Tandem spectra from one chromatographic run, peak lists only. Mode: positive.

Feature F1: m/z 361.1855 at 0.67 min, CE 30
249.061 100
285.082 75
57.071 72
267.071 68
92.104 51
301.178 29
305.124 24
341.143 22
328.240 14

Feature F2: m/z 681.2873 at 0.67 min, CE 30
323.159 100
92.103 21
623.332 8
470.281 7
286.061 6

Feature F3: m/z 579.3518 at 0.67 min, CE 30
467.226 100
355.103 59
92.104 58
391.122 40
267.195 32
533.323 32
57.071 31
360.754 30
66.005 26
57.927 24

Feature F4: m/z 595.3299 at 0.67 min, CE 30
335.153 100
92.102 56
353.164 23
51.081 14
547.630 14

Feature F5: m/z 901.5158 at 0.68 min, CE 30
323.159 100
92.106 45
623.327 43
289.082 18
466.321 17
68.908 15

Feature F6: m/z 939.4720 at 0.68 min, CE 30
339.134 100
639.303 31
793.283 27
323.161 27
255.052 26
74.092 21

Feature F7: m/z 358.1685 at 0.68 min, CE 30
191.106 100
335.152 78
92.106 30
353.161 30
92.100 23
111.027 14
135.081 12
119.935 11

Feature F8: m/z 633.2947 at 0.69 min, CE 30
92.104 100
355.105 51
595.093 40
56.937 37
63.055 36

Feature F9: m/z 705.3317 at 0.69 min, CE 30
323.159 100
623.326 19
92.104 9
365.817 7
101.853 6
146.930 6
124.992 6
70.923 5

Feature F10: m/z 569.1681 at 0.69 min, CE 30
323.159 100
405.160 11
363.148 10
323.194 9
257.073 6
180.164 5
93.928 5
80.052 4

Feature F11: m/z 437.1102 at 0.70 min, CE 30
355.107 100
335.152 72
92.105 64
339.130 27
209.117 22
57.895 21
177.998 19
53.959 17

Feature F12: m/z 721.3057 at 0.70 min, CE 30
339.132 100
263.923 51
170.959 48
83.878 42

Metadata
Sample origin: Homo sapiens
Acquired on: Thermo Q Exactive Orbitrap
Sample: material: cultured CD34+-derived reticulocytes; method: lipidomics, positive mode; extract: MeOH:MeCN:H2O (5:3:2)
Dataset: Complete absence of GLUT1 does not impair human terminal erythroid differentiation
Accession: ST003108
